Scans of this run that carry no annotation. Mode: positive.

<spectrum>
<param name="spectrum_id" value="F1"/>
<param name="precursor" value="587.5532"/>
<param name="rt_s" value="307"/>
<moz>587.547 585.082 524.648 507.354 504.602 500.850 477.002 447.278 444.003 401.090 381.188 358.763 343.921 331.091 320.149 317.950 299.136 296.956 257.984 197.923 126.972 83.019</moz>
<rel>100 11 12 11 8 9 8 13 21 13 15 8 8 11 11 10 8 9 8 10 9 8</rel>
</spectrum>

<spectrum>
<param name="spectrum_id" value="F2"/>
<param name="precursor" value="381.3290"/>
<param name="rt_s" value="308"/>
<moz>381.327 378.892 365.211 364.315 363.266 343.221 337.198 252.198 197.067 149.134 113.015</moz>
<rel>100 9 9 9 6 5 9 14 9 10 9</rel>
</spectrum>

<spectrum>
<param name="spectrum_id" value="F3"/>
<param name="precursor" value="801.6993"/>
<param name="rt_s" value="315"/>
<moz>798.416 797.644 772.100 719.353 664.470 629.183 607.448 594.130 507.125 506.362 498.954 465.263 459.158 363.274 346.241 339.159 279.078 261.155 257.894 184.073 152.853 124.994</moz>
<rel>6 5 5 6 6 7 5 5 5 5 5 5 6 6 5 5 6 8 7 100 7 9</rel>
</spectrum>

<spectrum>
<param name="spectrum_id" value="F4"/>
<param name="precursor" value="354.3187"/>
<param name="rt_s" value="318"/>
<moz>354.319 337.306 332.309 331.304 319.294 314.293 313.286 296.297 252.240 226.951 216.924 179.138 159.112 135.087 127.090 123.084 115.056 113.078 99.061 95.085 89.039 83.084</moz>
<rel>58 8 27 100 10 11 33 11 9 8 8 9 9 9 16 9 8 17 18 8 8 15</rel>
</spectrum>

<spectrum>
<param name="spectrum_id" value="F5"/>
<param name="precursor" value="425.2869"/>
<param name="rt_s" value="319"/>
<moz>425.286 422.189 409.375 387.330 368.246 343.130 335.160 331.255 307.124 267.082 223.170 184.887 137.008</moz>
<rel>100 6 8 4 7 7 8 5 8 7 7 5 7</rel>
</spectrum>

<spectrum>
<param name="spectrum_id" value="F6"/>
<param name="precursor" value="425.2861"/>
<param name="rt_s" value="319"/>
<moz>425.288 423.239 408.660 405.349 401.354 389.971 387.315 379.198 378.351 374.131 342.942 311.111 284.957 271.197 139.077 107.962</moz>
<rel>100 7 4 6 8 3 12 4 5 4 5 5 5 6 7 6</rel>
</spectrum>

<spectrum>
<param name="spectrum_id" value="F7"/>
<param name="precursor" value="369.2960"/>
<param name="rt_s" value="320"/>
<moz>369.296 367.311 367.260 367.176 365.798 356.984 313.324 311.232 285.016 279.156 279.048 240.092 223.138 210.883 196.977 177.053 80.948</moz>
<rel>100 9 6 6 4 10 5 8 9 4 5 4 8 5 8 11 5</rel>
</spectrum>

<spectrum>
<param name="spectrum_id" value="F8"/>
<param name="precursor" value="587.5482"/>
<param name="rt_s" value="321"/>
<moz>587.550 585.393 556.369 550.506 497.100 466.302 439.303 417.256 417.204 412.760 363.287 355.065 333.176 315.183 304.087 224.138 203.127 203.022 193.191 184.973 158.961 80.948</moz>
<rel>100 6 5 4 5 4 4 4 5 4 4 6 6 4 4 4 4 5 7 5 4 10</rel>
</spectrum>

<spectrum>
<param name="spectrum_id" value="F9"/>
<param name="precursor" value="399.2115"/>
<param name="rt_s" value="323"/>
<moz>399.211 397.340 381.306 379.305 378.002 377.261 359.334 268.927 261.073 247.931 184.111 105.069</moz>
<rel>100 10 5 8 10 11 5 8 12 12 9 7</rel>
</spectrum>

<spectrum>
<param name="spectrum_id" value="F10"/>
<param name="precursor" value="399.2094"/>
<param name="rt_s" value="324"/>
<moz>399.210 397.317 395.483 380.366 376.998 374.202 341.046 340.391 331.830 322.758 311.292 269.809 258.896 243.065 225.107 208.085 198.857 194.112 174.983 163.142 135.968 90.977</moz>
<rel>100 12 7 12 6 11 11 11 9 11 15 6 6 7 7 11 10 16 8 8 5 10</rel>
</spectrum>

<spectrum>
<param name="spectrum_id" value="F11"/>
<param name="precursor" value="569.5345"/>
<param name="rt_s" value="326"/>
<moz>569.531 567.583 567.390 566.624 566.579 566.535 566.397 552.522 551.516 546.322 535.330 497.285 392.161 331.295 313.291 311.310 310.312 299.308 299.242 272.009 271.110 221.219</moz>
<rel>100 2 2 2 1 1 1 2 4 1 3 1 1 2 1 4 2 2 2 1 2 1</rel>
</spectrum>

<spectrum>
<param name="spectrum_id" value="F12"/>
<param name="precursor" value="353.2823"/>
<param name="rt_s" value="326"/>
<moz>353.278 351.320 351.251 349.182 332.307 332.275 332.181 331.300 331.176 314.287 313.712 313.290 296.182 156.975 150.107 147.080 143.088 127.089 99.115 96.015 95.058 75.027</moz>
<rel>100 3 5 3 3 3 4 13 3 3 3 9 3 3 3 3 3 4 6 3 3 4</rel>
</spectrum>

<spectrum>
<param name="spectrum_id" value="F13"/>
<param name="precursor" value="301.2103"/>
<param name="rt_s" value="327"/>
<moz>301.210 276.266 259.245 258.251 257.311 255.134 241.175 240.238 230.247 222.227 202.186 161.144 159.137 142.162 105.070 101.056</moz>
<rel>100 6 2 11 1 1 2 3 2 1 1 2 1 2 1 2</rel>
</spectrum>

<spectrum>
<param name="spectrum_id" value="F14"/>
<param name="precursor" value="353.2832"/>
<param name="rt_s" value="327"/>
<moz>351.252 349.331 349.193 341.210 333.317 332.304 331.300 331.205 313.294 307.063 295.274 205.196 204.059 169.135 147.082 131.086 113.074 111.060 109.103 99.063 95.014 89.041</moz>
<rel>30 11 15 9 14 16 100 14 25 9 13 10 9 9 28 9 9 9 14 15 9 32</rel>
</spectrum>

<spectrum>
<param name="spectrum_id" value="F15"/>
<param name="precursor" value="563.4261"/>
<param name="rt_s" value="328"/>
<moz>563.429 561.654 561.411 560.511 560.351 560.130 558.980 520.288 519.259 447.111 437.202 371.807 340.251 339.251 328.339 310.308 309.329 299.304 282.278 247.165 199.030 144.981</moz>
<rel>100 3 26 4 3 5 3 3 4 3 3 3 11 44 4 17 5 8 11 7 4 3</rel>
</spectrum>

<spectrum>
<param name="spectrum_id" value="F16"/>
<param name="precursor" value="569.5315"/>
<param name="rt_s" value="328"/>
<moz>569.535 567.592 567.319 566.571 566.048 553.510 551.529 551.459 549.441 535.333 435.358 405.371 381.195 311.307 310.329 309.320 285.124 283.287 263.236 220.143 196.930 184.885</moz>
<rel>100 13 8 13 7 6 18 7 5 11 6 6 6 5 5 5 6 6 5 5 6 6</rel>
</spectrum>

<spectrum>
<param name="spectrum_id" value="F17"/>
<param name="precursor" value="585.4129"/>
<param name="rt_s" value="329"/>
<moz>585.411 583.428 583.383 579.319 574.313 568.440 519.243 518.301 518.219 507.417 406.914 362.235 361.230 327.219 301.204 300.137 288.140 275.108 233.117 207.129 204.909 177.129</moz>
<rel>82 13 13 12 10 12 10 11 15 12 11 17 100 21 11 12 10 12 14 10 10 11</rel>
</spectrum>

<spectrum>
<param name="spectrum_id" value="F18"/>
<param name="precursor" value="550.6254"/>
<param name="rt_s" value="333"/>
<moz>550.625 548.475 531.532 526.934 513.289 506.253 419.283 417.354 407.313 386.278 385.771 381.294 371.084 358.973 298.343 295.271 282.891 282.276 226.950 208.895 201.035 156.948</moz>
<rel>100 6 6 6 6 6 6 6 7 10 7 11 6 6 19 6 8 6 7 6 6 6</rel>
</spectrum>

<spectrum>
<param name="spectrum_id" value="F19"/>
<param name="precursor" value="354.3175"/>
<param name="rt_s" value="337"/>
<moz>354.320 349.308 333.291 332.310 331.300 328.221 314.291 313.298 310.308 308.135 295.284 291.886 275.236 263.238 258.167 212.858 170.097 145.098 113.075 99.063 85.047 77.005</moz>
<rel>46 24 19 40 100 13 25 24 13 10 27 10 11 12 11 13 10 10 22 19 10 26</rel>
</spectrum>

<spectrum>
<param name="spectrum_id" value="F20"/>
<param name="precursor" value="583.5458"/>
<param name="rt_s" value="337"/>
<moz>581.551 581.396 581.336 529.383 451.355 392.273 390.234 383.212 382.307 362.090 360.752 347.188 338.094 307.135 299.136 295.174 273.175 271.164 224.870 208.918 200.875 184.973</moz>
<rel>85 80 83 70 50 46 65 63 52 78 44 70 61 46 87 78 59 59 57 87 57 100</rel>
</spectrum>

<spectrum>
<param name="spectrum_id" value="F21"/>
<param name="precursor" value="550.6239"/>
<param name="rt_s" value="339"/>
<moz>548.514 548.441 548.392 515.470 513.357 504.411 503.371 481.440 457.307 438.802 418.384 403.234 383.964 348.174 331.312 269.034 265.137 179.105 125.059</moz>
<rel>69 57 67 41 82 39 43 41 51 49 100 65 57 69 65 35 67 71 57</rel>
</spectrum>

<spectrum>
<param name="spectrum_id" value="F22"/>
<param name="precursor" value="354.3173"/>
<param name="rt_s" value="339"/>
<moz>354.320 349.304 338.266 332.306 331.304 331.251 315.170 314.293 313.290 295.286 258.234 256.078 141.107 135.086 135.012 125.079 119.046 117.076 111.066 103.062 83.085 77.003</moz>
<rel>81 26 11 40 100 12 13 12 43 16 14 16 22 12 11 12 10 10 11 10 11 23</rel>
</spectrum>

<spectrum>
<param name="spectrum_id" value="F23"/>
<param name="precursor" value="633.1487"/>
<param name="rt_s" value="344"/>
<moz>633.152 631.477 555.705 530.392 522.989 506.348 476.186 373.098 372.098 370.693 361.035 357.065 355.067 333.811 332.105 292.099 284.815 275.746 223.060 201.004 149.044 107.968</moz>
<rel>100 10 8 7 6 6 5 14 10 5 7 11 4 5 4 6 5 6 5 5 6 8</rel>
</spectrum>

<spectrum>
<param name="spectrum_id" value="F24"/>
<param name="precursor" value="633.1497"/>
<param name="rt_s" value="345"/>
<moz>633.151 631.441 631.379 630.180 617.533 447.121 429.099 374.101 373.101 371.096 359.057 358.063 357.065 356.073 355.074 301.063 300.065 277.117 225.069 223.063 219.141 208.896</moz>
<rel>100 3 2 2 2 3 2 4 6 5 2 4 2 4 3 2 2 2 2 5 3 2</rel>
</spectrum>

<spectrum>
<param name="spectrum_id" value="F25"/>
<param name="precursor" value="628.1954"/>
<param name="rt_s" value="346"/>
<moz>445.122 373.082 372.096 371.105 360.021 359.024 357.057 356.073 355.066 344.108 339.141 332.106 331.108 301.067 299.058 297.084 281.048 266.998 225.043 224.080 223.062 207.028</moz>
<rel>20 13 40 64 13 16 22 15 100 15 10 19 25 10 16 14 22 20 16 10 63 13</rel>
</spectrum>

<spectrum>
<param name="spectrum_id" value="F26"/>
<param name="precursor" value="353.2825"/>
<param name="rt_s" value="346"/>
<moz>353.282 351.252 351.208 351.142 351.052 349.306 336.308 331.308 314.292 313.294 309.314 289.254 289.079 248.009 237.141 181.081 165.055 131.092 127.089 113.077 100.061 99.060</moz>
<rel>100 5 3 2 2 4 2 14 2 5 3 3 3 2 3 5 4 7 3 3 3 3</rel>
</spectrum>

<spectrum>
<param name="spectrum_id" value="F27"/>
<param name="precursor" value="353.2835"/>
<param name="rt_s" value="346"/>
<moz>353.279 351.296 351.043 349.313 334.121 331.302 315.268 313.284 295.286 261.812 260.023 235.064 228.743 226.955 205.047 204.220 141.128 135.084 131.085 125.130 99.062 95.015</moz>
<rel>100 1 1 1 1 13 1 3 1 2 2 2 1 1 1 2 1 2 1 2 1 2</rel>
</spectrum>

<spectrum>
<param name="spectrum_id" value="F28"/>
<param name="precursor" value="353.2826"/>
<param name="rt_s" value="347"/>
<moz>353.279 351.280 351.248 351.177 335.292 332.304 331.299 313.284 299.083 296.110 295.284 281.291 255.085 250.962 193.115 181.120 179.101 153.157 147.081 113.133 97.043 85.066</moz>
<rel>100 2 2 2 1 2 16 6 2 1 1 1 3 1 2 2 4 2 1 3 2 2</rel>
</spectrum>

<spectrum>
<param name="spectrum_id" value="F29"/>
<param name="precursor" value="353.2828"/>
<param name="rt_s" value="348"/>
<moz>353.283 351.276 347.067 338.132 332.304 331.302 313.293 289.299 285.260 279.232 265.157 237.105 235.130 223.123 221.100 193.151 159.121 156.105 146.104 117.075 101.043 75.025</moz>
<rel>100 11 8 4 11 16 5 7 7 4 10 6 5 4 4 5 8 6 8 6 6 5</rel>
</spectrum>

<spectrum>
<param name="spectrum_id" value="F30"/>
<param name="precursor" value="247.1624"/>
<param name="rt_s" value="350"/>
<moz>229.187 212.883 189.111 188.116 125.089 124.085</moz>
<rel>6 7 7 5 18 100</rel>
</spectrum>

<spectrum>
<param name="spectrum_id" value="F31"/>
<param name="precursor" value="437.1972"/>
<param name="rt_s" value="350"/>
<moz>437.197 435.192 428.336 423.254 419.350 399.314 393.181 353.830 292.930 283.203 266.323 252.065 229.997 222.832 212.998 200.986 151.145</moz>
<rel>100 6 6 8 6 4 5 6 4 6 4 8 10 6 12 8 6</rel>
</spectrum>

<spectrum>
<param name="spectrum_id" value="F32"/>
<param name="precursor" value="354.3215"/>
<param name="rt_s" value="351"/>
<moz>338.349 334.311 332.311 332.275 331.907 331.301 314.298 313.292 312.901 312.287 305.834 295.283 295.119 275.251 220.960 168.121 159.119 115.056 113.078 111.059 95.014 80.950</moz>
<rel>10 9 42 13 9 100 20 47 16 9 8 9 12 11 13 10 9 11 16 9 10 8</rel>
</spectrum>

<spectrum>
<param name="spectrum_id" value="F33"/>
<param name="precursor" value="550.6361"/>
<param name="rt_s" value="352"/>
<moz>550.628 530.958 515.195 509.391 476.126 469.438 467.433 461.355 434.995 402.304 391.152 387.197 361.158 298.349 272.986 237.111 213.082 189.895 162.049 108.046 101.070</moz>
<rel>100 5 7 5 3 4 4 3 3 5 5 5 3 3 5 5 6 10 4 5 7</rel>
</spectrum>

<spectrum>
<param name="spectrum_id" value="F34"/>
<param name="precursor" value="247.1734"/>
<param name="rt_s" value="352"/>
<moz>230.138 221.146 206.142 189.113 179.095 165.109 148.081 133.979 126.058 124.087 124.065 109.091 107.968 80.947</moz>
<rel>3 5 16 12 5 4 5 8 4 100 4 4 3 4</rel>
</spectrum>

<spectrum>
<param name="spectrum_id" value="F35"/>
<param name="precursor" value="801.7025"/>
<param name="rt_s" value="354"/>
<moz>799.193 735.458 716.525 651.238 618.963 599.880 575.001 573.385 572.174 563.354 540.758 481.670 471.241 467.863 458.315 442.330 427.790 414.267 413.229 196.861 185.061 184.072</moz>
<rel>5 4 4 4 5 5 4 5 5 4 4 4 5 5 6 5 6 7 7 4 5 100</rel>
</spectrum>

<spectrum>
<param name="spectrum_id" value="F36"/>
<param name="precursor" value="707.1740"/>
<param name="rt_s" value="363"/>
<moz>707.168 704.800 525.002 432.079 426.952 380.327 376.731 374.084 372.094 366.266 364.979 357.060 345.845 343.003 301.066 299.083 281.057 278.891 253.158 191.072 178.072 80.947</moz>
<rel>100 6 7 5 5 6 5 9 11 9 6 9 5 5 5 6 6 7 6 7 5 8</rel>
</spectrum>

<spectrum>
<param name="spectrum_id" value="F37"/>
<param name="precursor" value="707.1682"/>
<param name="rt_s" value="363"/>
<moz>707.168 686.105 612.726 542.854 478.663 447.114 446.126 437.207 430.086 400.715 373.095 372.097 371.099 358.064 357.064 356.082 346.060 343.015 317.085 227.031 223.064 156.065</moz>
<rel>100 1 1 1 1 2 2 1 1 1 3 6 3 1 3 2 1 1 1 1 1 1</rel>
</spectrum>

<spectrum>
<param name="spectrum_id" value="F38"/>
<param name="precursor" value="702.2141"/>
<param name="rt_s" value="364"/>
<moz>447.116 446.126 445.114 431.091 430.082 429.083 372.099 371.098 359.025 357.064 356.067 355.068 341.014 299.079 299.051 298.084 297.079 281.051 267.003 225.040 223.061 149.041</moz>
<rel>8 10 25 15 10 13 30 71 24 9 22 100 13 10 12 9 9 20 21 13 43 9</rel>
</spectrum>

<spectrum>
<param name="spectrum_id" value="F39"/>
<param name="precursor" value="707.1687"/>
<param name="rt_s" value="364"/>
<moz>707.168 678.605 543.095 447.115 445.125 431.084 429.085 376.151 374.102 373.100 372.103 371.105 359.030 357.067 355.065 354.969 299.083 296.939 242.934 223.064 140.952 80.951</moz>
<rel>100 1 1 2 1 2 1 1 1 4 3 4 2 2 3 1 1 1 1 1 1 1</rel>
</spectrum>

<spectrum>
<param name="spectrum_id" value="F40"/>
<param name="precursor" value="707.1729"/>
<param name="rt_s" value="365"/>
<moz>707.170 705.468 644.017 619.513 448.111 447.115 398.240 376.955 373.085 371.112 358.060 357.060 323.087 302.067 300.060 299.079 208.893 196.993 194.119 184.893 162.909 149.040</moz>
<rel>100 6 6 5 6 5 4 5 9 4 6 6 5 5 5 9 5 7 5 6 5 5</rel>
</spectrum>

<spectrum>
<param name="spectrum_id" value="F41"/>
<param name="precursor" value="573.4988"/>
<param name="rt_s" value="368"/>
<moz>573.498 571.925 571.511 531.702 531.319 514.180 513.351 503.831 446.001 421.208 346.912 345.176 342.782 339.079 325.833 301.833 291.000 272.869 272.193 213.983 140.067 80.948</moz>
<rel>100 9 8 6 8 9 9 6 7 9 7 6 8 9 6 6 11 8 11 7 9 7</rel>
</spectrum>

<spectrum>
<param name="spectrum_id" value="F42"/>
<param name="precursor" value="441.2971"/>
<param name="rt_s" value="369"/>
<moz>441.292 439.220 439.140 418.238 404.778 403.932 403.177 392.801 357.144 353.115 351.808 315.167 283.840 269.046 232.142 190.904 165.091 161.069 135.042 133.981 80.948</moz>
<rel>100 16 11 6 10 6 14 9 6 8 7 9 8 10 8 8 11 7 14 14 18</rel>
</spectrum>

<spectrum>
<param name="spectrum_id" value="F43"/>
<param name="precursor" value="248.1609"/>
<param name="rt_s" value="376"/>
<moz>221.918 190.118 172.057 145.066 125.089 124.085 80.949</moz>
<rel>3 14 3 5 11 100 13</rel>
</spectrum>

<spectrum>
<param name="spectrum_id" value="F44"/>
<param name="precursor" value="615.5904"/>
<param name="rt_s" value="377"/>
<moz>612.367 584.069 559.504 558.796 484.666 477.185 427.002 421.047 375.216 348.929 344.811 334.991 281.985 281.853 272.109 256.833 242.847 217.081 207.966 204.057 194.998 107.966</moz>
<rel>53 42 60 42 60 45 62 53 49 47 62 53 53 40 62 40 64 56 40 47 62 100</rel>
</spectrum>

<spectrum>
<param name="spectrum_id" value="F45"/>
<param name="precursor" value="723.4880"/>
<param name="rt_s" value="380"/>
<moz>721.466 687.447 686.442 685.564 685.439 685.334 665.451 664.453 663.454 637.080 609.397 607.392 607.339 552.320 551.330 496.148 495.266 474.976 423.263 387.878 275.860 220.952</moz>
<rel>3 7 30 3 100 3 5 14 29 2 4 5 2 3 12 3 19 3 2 3 3 3</rel>
</spectrum>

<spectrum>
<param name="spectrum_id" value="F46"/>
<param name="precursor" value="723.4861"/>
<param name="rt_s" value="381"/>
<moz>703.454 687.462 687.408 686.900 686.441 685.436 665.467 664.456 663.450 608.382 607.390 551.328 496.266 495.261 427.351 420.793 325.117 309.075 162.997</moz>
<rel>2 4 3 2 37 100 4 13 24 3 9 5 4 4 2 2 3 2 2</rel>
</spectrum>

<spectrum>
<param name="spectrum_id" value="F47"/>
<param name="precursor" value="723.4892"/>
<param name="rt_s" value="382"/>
<moz>687.442 686.437 685.435 665.459 664.455 663.457 608.397 607.399 552.335 551.325 496.267 495.255 445.251 439.199 233.738</moz>
<rel>9 36 100 5 7 22 3 12 5 7 2 6 2 4 2</rel>
</spectrum>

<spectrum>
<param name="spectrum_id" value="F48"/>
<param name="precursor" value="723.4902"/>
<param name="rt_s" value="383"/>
<moz>687.483 687.425 686.442 685.433 665.461 664.453 663.452 663.353 608.401 607.405 607.356 552.330 551.326 495.264 439.204</moz>
<rel>2 4 35 100 3 15 28 2 6 8 2 2 8 9 5</rel>
</spectrum>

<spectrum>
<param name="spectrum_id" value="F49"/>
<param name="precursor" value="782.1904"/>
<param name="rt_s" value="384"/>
<moz>782.186 779.530 663.460 613.308 607.391 448.117 447.119 431.091 374.097 373.097 372.098 371.107 357.067 355.068 326.800 301.055 299.072 254.824 223.064 168.050 124.085 116.104</moz>
<rel>100 4 4 2 2 5 4 3 4 8 6 5 4 3 3 4 2 2 2 2 11 5</rel>
</spectrum>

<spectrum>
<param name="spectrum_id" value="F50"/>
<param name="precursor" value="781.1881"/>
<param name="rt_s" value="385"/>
<moz>781.188 505.106 504.111 446.126 445.119 431.089 430.094 374.093 373.101 372.106 371.102 357.065 356.071 355.067 342.013 301.060 299.059 297.084 287.008 283.044 226.044 223.060</moz>
<rel>100 2 4 2 3 2 3 2 6 5 7 5 4 2 2 2 4 3 2 2 2 4</rel>
</spectrum>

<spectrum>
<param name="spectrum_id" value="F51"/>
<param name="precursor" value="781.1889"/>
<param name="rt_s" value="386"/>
<moz>781.189 505.095 504.111 447.106 446.128 433.069 430.084 373.085 372.107 371.096 360.024 357.065 356.073 355.068 300.056 299.058 297.089 283.053 281.050 223.062 116.081 80.950</moz>
<rel>100 3 5 3 4 2 4 7 6 7 3 7 4 9 4 5 4 3 4 3 2 3</rel>
</spectrum>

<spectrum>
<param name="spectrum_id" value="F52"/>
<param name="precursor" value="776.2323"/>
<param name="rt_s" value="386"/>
<moz>505.118 503.118 446.116 445.120 429.087 389.109 375.088 373.080 372.103 371.100 361.018 360.035 359.028 356.063 355.071 341.014 299.061 285.009 282.051 281.052 225.049 223.063</moz>
<rel>13 12 16 30 34 18 16 14 51 87 14 13 15 14 100 13 30 16 11 16 11 30</rel>
</spectrum>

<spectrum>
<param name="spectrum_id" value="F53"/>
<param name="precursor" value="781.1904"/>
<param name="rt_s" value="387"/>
<moz>781.184 694.376 603.536 535.682 505.083 483.263 442.314 440.728 432.092 431.131 429.088 394.736 372.095 368.680 359.029 356.066 299.076 284.849 244.844 228.918 225.040 190.883</moz>
<rel>100 4 4 4 5 4 4 4 4 4 6 5 5 4 4 15 5 5 5 4 4 4</rel>
</spectrum>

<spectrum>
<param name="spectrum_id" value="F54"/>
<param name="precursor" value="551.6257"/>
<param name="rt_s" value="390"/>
<moz>549.565 549.304 534.418 506.142 492.991 430.806 396.817 385.220 368.152 366.917 353.271 293.883 289.093 283.177 282.281 271.840 174.083 155.956 134.998 107.963 99.953 80.949</moz>
<rel>83 50 61 56 54 59 89 100 87 100 56 56 72 83 65 50 65 74 61 63 48 56</rel>
</spectrum>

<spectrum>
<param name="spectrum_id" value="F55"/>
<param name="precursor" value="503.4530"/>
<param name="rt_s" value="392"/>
<moz>503.458 501.454 501.365 501.047 479.245 463.838 442.024 410.106 370.955 364.858 345.933 342.763 337.058 335.884 309.059 301.813 231.060 197.076 141.024 133.992 118.057 90.977</moz>
<rel>100 11 7 6 8 8 8 6 5 7 13 8 7 8 7 7 9 10 7 9 12 17</rel>
</spectrum>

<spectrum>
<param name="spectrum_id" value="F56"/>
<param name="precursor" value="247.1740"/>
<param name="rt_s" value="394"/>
<moz>228.220 206.122 189.106 147.993 129.983 125.090 124.085 85.114</moz>
<rel>7 5 7 6 5 8 100 7</rel>
</spectrum>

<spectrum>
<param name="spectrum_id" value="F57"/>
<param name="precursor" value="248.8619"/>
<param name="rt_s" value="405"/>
<moz>247.164 189.113 148.087 125.088 124.086 90.977 82.945 80.947</moz>
<rel>8 3 3 12 100 6 9 38</rel>
</spectrum>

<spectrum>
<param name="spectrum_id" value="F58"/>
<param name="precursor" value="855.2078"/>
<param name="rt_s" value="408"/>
<moz>855.203 850.993 649.464 593.145 527.016 505.099 485.229 382.760 373.092 372.098 361.025 357.057 352.900 342.815 299.069 283.045 264.857 254.824 177.890 175.040 167.049 133.980</moz>
<rel>100 7 8 7 7 8 7 7 8 9 8 16 9 7 11 11 10 7 7 8 9 8</rel>
</spectrum>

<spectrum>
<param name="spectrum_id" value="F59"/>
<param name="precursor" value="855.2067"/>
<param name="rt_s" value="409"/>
<moz>855.207 852.252 765.717 539.104 446.112 445.123 430.091 373.100 372.100 371.101 360.026 357.067 356.068 355.067 345.002 301.054 285.055 281.049 266.998 262.220 262.190 223.062</moz>
<rel>100 5 3 4 4 5 4 7 4 11 5 7 4 9 3 3 4 5 3 4 3 3</rel>
</spectrum>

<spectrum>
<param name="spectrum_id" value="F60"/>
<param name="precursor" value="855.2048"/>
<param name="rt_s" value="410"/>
<moz>855.207 852.248 851.603 840.177 688.224 446.114 445.117 431.080 374.089 373.093 372.109 371.820 371.093 361.022 357.068 355.066 336.988 301.058 299.058 297.081 266.997 223.062</moz>
<rel>100 4 3 2 2 3 5 3 3 7 9 2 3 3 5 8 2 3 3 3 2 9</rel>
</spectrum>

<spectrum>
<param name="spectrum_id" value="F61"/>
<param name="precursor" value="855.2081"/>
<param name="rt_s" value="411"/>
<moz>855.213 841.272 668.753 625.675 521.152 445.129 429.111 416.038 373.102 372.101 371.097 358.864 357.067 356.981 356.070 355.067 293.129 283.113 224.064 180.198 177.956 164.921</moz>
<rel>100 5 5 5 5 8 5 6 18 9 9 5 11 6 5 7 6 6 6 6 7 5</rel>
</spectrum>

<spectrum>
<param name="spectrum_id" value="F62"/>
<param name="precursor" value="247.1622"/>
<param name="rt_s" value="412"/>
<moz>247.161 215.125 199.978 166.115 148.090 125.089 124.086 80.947</moz>
<rel>9 4 4 5 4 18 100 21</rel>
</spectrum>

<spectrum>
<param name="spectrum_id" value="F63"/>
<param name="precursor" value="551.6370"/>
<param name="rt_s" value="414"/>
<moz>551.631 549.496 549.416 544.822 498.019 386.911 375.985 350.980 339.029 326.722 325.814 314.323 299.352 270.878 226.008 216.895 201.250 190.897 184.889 175.033 142.997 134.999</moz>
<rel>100 10 5 10 7 6 5 6 5 7 9 5 7 10 5 5 7 6 6 6 6 7</rel>
</spectrum>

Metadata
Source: Homo sapiens
MS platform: maXis
Preparation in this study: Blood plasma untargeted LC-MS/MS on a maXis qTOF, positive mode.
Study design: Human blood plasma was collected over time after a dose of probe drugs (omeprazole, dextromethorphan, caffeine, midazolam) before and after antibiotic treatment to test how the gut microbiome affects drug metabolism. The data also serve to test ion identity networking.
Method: LC-MS/MS positive mode maXis
Treatment: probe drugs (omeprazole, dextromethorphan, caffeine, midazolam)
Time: 030 min after dosing
Material: blood plasma
Clinical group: after antibiotics
Dataset: INN - Drug Metabolism Blood
MassIVE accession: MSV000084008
